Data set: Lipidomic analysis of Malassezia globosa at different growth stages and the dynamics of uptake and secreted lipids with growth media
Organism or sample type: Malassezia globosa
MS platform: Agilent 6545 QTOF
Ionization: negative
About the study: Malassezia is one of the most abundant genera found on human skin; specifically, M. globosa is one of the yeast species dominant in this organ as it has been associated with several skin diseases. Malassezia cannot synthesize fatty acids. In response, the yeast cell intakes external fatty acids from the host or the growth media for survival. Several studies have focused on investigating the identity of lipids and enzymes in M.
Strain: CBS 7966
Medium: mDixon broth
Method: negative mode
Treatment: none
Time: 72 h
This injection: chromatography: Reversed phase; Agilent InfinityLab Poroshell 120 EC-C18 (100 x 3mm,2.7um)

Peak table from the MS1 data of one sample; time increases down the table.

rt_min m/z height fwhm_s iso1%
12.05 103.001 1.9e3 9 -
12.05 559.331 1.6e3 2 -
12.05 128.998 1.5e3 17 -
12.05 262.039 9.1e2 9 -
12.07 247.062 9.2e2 2 -
12.08 168.836 1.3e3 3 -
12.08 104.001 9.7e2 6 -
12.08 192.015 8.5e2 4 -
12.09 165.041 1.1e3 7 -
12.09 159.032 8.7e2 53 -
12.10 485.317 1.7e3 41 -
12.10 177.016 1.3e3 2 -
12.12 1020.225 9.5e2 4 -
12.12 313.079 1.7e3 3 25
12.12 503.321 9.4e2 6 -
12.13 149.005 1.3e3 3 -
12.13 1019.226 1.0e3 6 -
12.15 130.040 1.1e3 2 -
12.15 177.002 1.1e3 10 -
12.16 255.234 1.3e3 5 -
12.16 220.028 1.1e3 2 -
12.16 239.060 9.6e2 6 -
12.16 473.311 8.6e2 3 -
12.18 221.024 1.0e3 10 -
12.18 558.332 1.1e3 22 -
12.18 119.026 9.0e2 4 -
12.19 230.014 1.5e3 2 -
12.19 177.017 1.1e3 10 -
12.19 553.486 8.9e2 4 -
12.20 247.024 1.4e3 15 -
12.20 129.004 1.0e3 6 -
12.21 233.030 1.1e3 4 -
12.21 132.924 1.5e3 2 -
12.21 513.329 1.4e3 4 -
12.25 239.060 8.7e2 3 -
12.26 247.062 1.1e3 5 -
12.26 134.895 8.5e2 12 -
12.27 206.014 1.2e3 2 -
12.27 174.829 1.0e3 5 -
12.27 459.317 1.0e3 7 -
12.28 246.065 9.1e2 6 -
12.29 192.014 1.0e3 3 -
12.29 532.319 1.3e3 3 -
12.30 231.013 1.2e3 11 -
12.30 142.925 8.8e2 3 -
12.31 249.021 1.8e3 6 -
12.31 472.316 8.6e2 2 -
12.32 107.025 1.2e3 4 -
12.34 160.008 8.7e2 13 -
12.36 172.830 1.3e3 6 -
12.37 177.001 8.9e2 6 -
12.38 841.194 1.0e3 6 -
12.38 217.036 8.5e2 6 -
12.41 206.016 9.0e2 3 -
12.41 218.015 8.8e2 4 -
12.41 277.016 8.4e2 3 -
12.43 247.061 1.1e3 5 -
12.43 159.021 9.5e2 6 -
12.43 109.041 1.1e3 2 -
12.44 245.029 1.1e3 6 -
12.44 105.017 1.2e3 3 -
12.44 284.268 8.4e2 5 -
12.45 176.019 9.1e2 5 -
12.45 235.024 1.1e3 5 -
12.46 221.009 8.7e2 7 -
12.47 219.049 9.7e2 7 -
12.49 159.032 1.2e3 5 -
12.49 532.329 8.7e2 4 -
12.50 202.999 9.3e2 4 -
12.50 128.002 1.1e3 3 -
12.50 263.036 9.4e2 2 -
12.53 207.010 1.1e3 9 -
12.53 233.030 1.1e3 3 -
12.53 163.003 8.3e2 2 -
12.54 220.028 9.9e2 16 -
12.55 177.015 1.3e3 3 -
12.56 189.021 9.9e2 2 -
12.56 177.002 9.3e2 3 -
12.56 265.149 8.5e2 3 -
12.57 112.007 1.6e3 4 -
12.57 246.026 1.6e3 5 -
12.58 160.009 1.1e3 2 -
12.59 116.025 1.3e3 3 -
12.59 339.201 1.6e3 2 -
12.60 173.028 9.1e2 7 -
12.60 233.030 1.1e3 3 -
12.61 219.028 1.4e3 5 -
12.61 262.038 1.0e3 2 -
12.61 471.382 8.4e2 3 -
12.62 247.024 1.2e3 27 -
12.62 129.001 8.9e2 5 -
12.63 231.011 9.4e2 3 -
12.64 451.294 1.1e3 37 -
12.64 119.025 8.4e2 4 -
12.65 161.004 9.7e2 4 -
12.65 174.024 1.5e3 4 -
12.65 174.828 9.3e2 10 -
12.66 175.874 9.1e2 3 -
12.67 104.001 8.8e2 3 -
12.69 247.061 1.3e3 10 -
12.69 460.315 8.6e2 2 -
12.70 901.235 8.7e2 1 -
12.71 142.925 9.5e2 6 -
12.73 159.021 1.1e3 11 -
12.73 337.207 9.9e2 7 -
12.74 220.028 9.7e2 10 -
12.74 109.041 8.7e2 6 -
12.74 957.969 8.5e2 15 -
12.75 231.013 1.4e3 4 -
12.75 701.538 1.3e3 5 -
12.75 255.233 9.5e2 4 -
12.75 185.011 9.4e2 3 -
12.75 113.003 1.7e3 11 -
12.75 186.957 9.7e2 7 -
12.75 221.024 8.5e2 17 -
12.76 200.025 9.4e2 5 -
12.76 158.025 8.9e2 7 -
12.77 102.005 9.2e2 1 -
12.79 247.023 1.2e3 6 -
12.80 473.311 9.2e2 14 -
12.80 173.011 1.2e3 6 -
12.80 335.014 9.6e2 3 -
12.81 104.021 8.3e2 3 -
12.82 128.999 1.4e3 8 -
12.82 206.014 9.7e2 7 -
12.82 148.008 1.1e3 8 -
12.84 805.986 1.0e3 6 -
12.84 123.902 1.5e3 5 -
12.84 275.020 8.6e2 2 -
12.86 177.017 1.0e3 8 -
12.86 245.030 9.4e2 8 -
12.87 207.010 1.0e3 3 -
12.87 160.015 9.2e2 2 -
12.88 276.018 9.6e2 7 -
12.89 657.540 1.6e3 4 -
12.91 230.014 1.1e3 14 -
12.91 160.010 8.3e2 5 -
12.91 983.992 1.1e3 11 -
12.91 116.025 9.0e2 3 -
12.92 161.024 8.5e2 3 -
12.92 163.004 8.3e2 9 -
12.96 234.027 1.5e3 5 -
12.96 262.038 8.6e2 14 -
12.97 139.007 1.3e3 4 -
12.98 247.025 1.6e3 12 -
13.01 217.034 1.0e3 13 -
13.02 129.000 1.8e3 6 -
13.02 168.836 1.2e3 2 -
13.02 177.002 8.4e2 7 -
13.03 233.030 9.3e2 7 -
13.04 218.929 1.4e3 8 -
13.05 104.001 1.1e3 3 -
13.05 429.302 1.1e3 7 -
13.05 191.016 1.5e3 6 -
13.05 247.062 1.1e3 3 -
13.05 231.011 1.1e3 8 -
13.05 275.019 1.0e3 3 -
13.05 246.065 9.1e2 6 -
13.06 118.996 9.8e2 4 -
13.07 218.052 9.6e2 14 -
13.07 415.321 8.6e2 7 -
13.08 221.025 9.9e2 9 -
13.09 263.036 9.8e2 10 -
13.09 245.031 1.3e3 3 -
13.10 247.023 1.6e3 4 -
13.10 170.833 1.7e3 5 -
13.11 149.004 1.5e3 2 -
13.13 262.039 1.1e3 3 -
13.14 206.014 1.2e3 15 -
13.14 219.049 9.4e2 12 -
13.15 247.061 1.2e3 4 -
13.15 136.862 1.1e3 10 -
13.15 175.874 8.2e2 3 -
13.15 159.022 9.3e2 7 -
13.16 218.014 8.7e2 20 -
13.16 104.997 1.6e3 7 -
13.16 207.010 1.2e3 2 -
13.17 116.928 1.0e3 2 -
13.20 281.250 8.6e2 9 -
13.20 192.015 8.6e2 12 -
13.22 104.021 8.8e2 31 -
13.23 1008.226 1.1e3 5 -
13.23 247.024 1.4e3 13 -
13.25 278.034 8.4e2 4 -
13.26 190.019 1.7e3 3 -
13.26 1007.229 1.6e3 6 -
13.26 335.013 9.5e2 8 -
13.26 429.286 9.9e2 4 -
13.26 1033.240 8.8e2 4 -
13.26 159.029 8.2e2 4 -
13.27 284.269 8.6e2 10 -
13.27 1004.234 1.1e3 5 -
13.28 263.035 1.0e3 3 -
13.28 474.406 8.9e2 4 -
13.29 156.014 1.5e3 2 -
13.30 961.238 1.3e3 6 57
13.31 255.234 1.0e3 2 -
13.31 473.402 1.8e3 7 -
13.31 220.027 9.4e2 6 -
13.32 451.295 1.1e3 2 -
13.33 460.313 8.4e2 5 -
13.33 959.239 1.4e3 7 78
13.33 202.999 8.8e2 9 -
13.34 231.013 1.4e3 4 -
13.34 203.034 9.0e2 7 -
13.35 233.030 9.0e2 8 -
13.36 107.025 9.1e2 4 -
13.36 239.061 1.4e3 4 -
13.37 239.059 1.3e3 5 -
13.37 337.205 1.0e3 9 -
13.37 1094.243 9.2e2 5 84
13.38 247.026 1.6e3 7 -
13.38 177.002 9.3e2 9 -
13.38 245.031 9.0e2 7 -
13.40 165.041 1.8e3 4 -
13.40 128.002 1.3e3 8 -
13.42 163.003 8.8e2 3 -
13.43 234.026 1.3e3 6 -
13.43 125.900 1.1e3 2 -
13.45 219.029 1.6e3 6 -
13.45 235.023 1.1e3 7 -
13.45 103.002 1.8e3 5 -
13.45 218.929 1.5e3 5 -
13.45 118.996 8.7e2 3 -
13.52 172.830 1.6e3 7 -
13.52 159.022 1.0e3 4 -
13.52 158.026 8.4e2 11 -
13.53 202.999 8.6e2 7 -
13.56 335.013 8.9e2 17 -
13.58 105.018 1.3e3 4 -
13.58 155.017 8.6e2 2 -
13.58 202.003 9.4e2 2 -
13.60 217.035 1.2e3 3 -
13.61 223.028 1.1e3 3 -
13.62 730.620 9.1e2 2 -
13.62 173.028 8.8e2 5 -
13.63 134.894 8.4e2 2 -
13.64 474.310 9.2e2 5 -
13.65 250.021 8.9e2 6 -
13.66 218.032 1.3e3 13 -
13.66 415.320 8.8e2 10 -
13.66 233.030 8.8e2 12 -
13.67 189.022 1.0e3 5 -
13.68 159.021 9.3e2 3 -
13.69 220.027 8.5e2 3 -
13.71 560.330 8.4e2 11 -
13.73 235.023 1.1e3 2 -
13.73 102.005 8.6e2 3 -
13.76 245.028 1.1e3 4 -
13.77 192.015 1.0e3 3 -
13.77 915.214 8.3e2 5 -
13.78 125.899 1.1e3 4 -
13.81 231.013 1.3e3 11 -
13.81 202.998 1.1e3 8 -
13.81 104.020 9.9e2 9 -
13.81 275.018 9.7e2 4 -
13.81 218.013 8.9e2 4 -
13.81 262.038 1.0e3 9 -
13.82 160.008 1.1e3 5 -
13.82 177.002 1.0e3 18 -
13.83 335.012 1.2e3 3 -
13.84 293.179 1.4e3 16 -
13.85 1029.879 1.7e3 2 -
13.85 339.328 9.5e2 10 -
13.86 247.024 1.7e3 9 -
13.86 207.011 1.4e3 12 -
13.86 104.001 1.0e3 12 -
13.87 1008.904 1.1e3 7 44
13.88 1095.858 1.3e3 6 69
13.88 529.323 8.7e2 8 -
13.88 230.014 9.3e2 20 -
13.88 471.382 8.5e2 18 -
13.89 148.008 1.2e3 4 -
13.91 1007.900 1.3e3 6 -
13.92 149.005 1.4e3 12 -
13.93 503.324 8.9e2 3 -
13.93 200.059 8.7e2 27 -
13.95 163.005 1.2e3 2 -
13.95 220.029 1.0e3 5 -
13.96 245.030 8.8e2 4 -
13.97 107.025 1.2e3 6 -
13.97 532.321 1.0e3 5 -
13.97 177.016 8.7e2 3 -
13.97 128.999 1.4e3 14 -
13.97 221.025 1.1e3 5 -
13.97 557.334 8.9e2 7 -
13.98 255.234 1.1e3 17 -
13.99 123.902 1.3e3 5 -
13.99 246.066 1.1e3 6 -
13.99 284.268 9.6e2 4 -
14.01 217.034 9.6e2 4 -
14.02 231.013 1.2e3 5 -
14.02 193.011 1.1e3 5 -
14.02 175.873 1.1e3 8 -
14.03 160.009 9.6e2 3 -
14.04 502.327 9.4e2 4 -
14.05 189.022 9.9e2 3 -
14.06 247.062 1.5e3 5 -
14.06 159.022 1.1e3 13 -
14.07 145.049 8.8e2 10 -
14.07 335.013 8.8e2 2 -
14.07 104.021 8.4e2 8 -
14.07 429.304 8.3e2 18 -
14.10 174.828 8.3e2 4 -
14.12 451.293 1.5e3 2 -
14.12 429.285 8.8e2 10 -
14.13 274.021 9.0e2 5 -
14.14 246.065 1.1e3 12 -
14.14 559.476 1.5e3 5 -
14.16 337.207 8.6e2 12 -
14.17 473.314 9.4e2 3 -
14.20 172.830 1.1e3 2 -
14.21 235.023 1.3e3 9 -
14.21 608.463 1.2e3 10 -
14.22 128.002 1.6e3 2 -
14.22 136.862 1.4e3 2 -
14.23 219.049 1.4e3 2 -
14.24 443.350 9.2e2 2 -
14.24 461.332 8.7e2 2 -
14.27 221.008 9.6e2 6 -
14.27 125.900 9.8e2 5 -
14.28 104.001 9.1e2 20 -
14.31 132.868 1.8e3 12 -
14.31 168.836 1.7e3 4 -
14.31 129.003 8.8e2 5 -
14.32 265.149 8.7e2 11 -
14.32 177.016 1.0e3 4 -
14.33 218.929 1.5e3 2 -
14.33 177.001 1.2e3 2 -
14.33 107.025 8.7e2 13 -
14.34 246.065 1.2e3 5 -
14.35 532.320 1.0e3 17 -
14.35 134.894 9.1e2 5 -
14.36 173.010 1.5e3 4 -
14.36 119.026 9.0e2 7 -
14.36 104.020 8.4e2 7 -
14.37 657.549 1.6e3 5 -
14.37 293.179 1.5e3 12 -
14.37 201.056 1.2e3 3 -
14.37 207.010 9.6e2 14 -
14.38 221.024 9.8e2 16 -
14.38 490.317 8.4e2 7 -
14.39 159.021 1.1e3 5 -
14.40 176.020 1.1e3 6 -
14.40 129.003 9.8e2 5 -
14.41 513.328 1.6e3 8 -
14.43 206.015 1.3e3 10 -
14.43 559.476 8.6e2 6 -
14.43 429.304 1.1e3 6 -
14.44 417.323 1.7e3 7 -
14.44 529.322 1.2e3 21 -
14.44 218.015 9.2e2 16 -
14.44 116.928 1.1e3 8 -
14.46 104.000 1.2e3 4 -
14.47 105.017 1.5e3 2 -
14.47 231.012 1.2e3 7 -
14.48 557.334 9.3e2 6 -
14.48 591.467 8.8e2 5 -
14.49 185.010 9.1e2 2 -
14.49 245.030 1.3e3 3 -
14.52 219.013 8.2e2 4 -
14.53 1078.248 9.0e2 5 -
14.53 116.025 1.2e3 4 -
14.54 1167.263 1.4e3 5 -
14.54 557.370 1.0e3 13 -
14.54 313.079 9.6e2 6 -
14.54 165.041 1.5e3 4 -
14.54 223.030 1.1e3 3 -
14.55 1169.262 9.8e2 6 85
14.55 216.016 8.7e2 2 -
14.57 1168.266 1.3e3 5 -
14.58 109.041 8.6e2 4 -
14.59 112.007 1.6e3 3 -
14.59 247.025 1.4e3 7 -
14.59 239.060 1.3e3 6 -
14.59 983.991 8.8e2 7 -
14.59 284.268 8.4e2 5 -
14.59 207.010 1.0e3 4 -
14.60 175.874 1.1e3 2 -
14.60 176.006 9.0e2 3 -
14.62 189.022 9.7e2 5 -
14.63 220.027 1.2e3 3 -
14.63 147.064 8.3e2 3 -
14.63 159.032 8.3e2 2 -
14.63 159.022 8.4e2 5 -
14.64 134.895 1.0e3 4 -
14.64 1033.259 1.3e3 6 -
14.67 174.024 1.6e3 9 -
14.67 1034.259 1.5e3 4 88
14.67 230.014 1.0e3 8 -
14.67 109.041 8.3e2 2 -
14.70 128.998 1.5e3 6 -
14.71 170.833 1.3e3 3 -
14.71 234.027 1.3e3 7 -
14.71 503.323 8.8e2 10 -
14.72 532.320 1.1e3 24 -
14.73 529.318 9.7e2 3 -
14.73 119.025 8.6e2 3 -
14.73 129.002 8.8e2 8 -
14.75 230.015 9.5e2 5 -
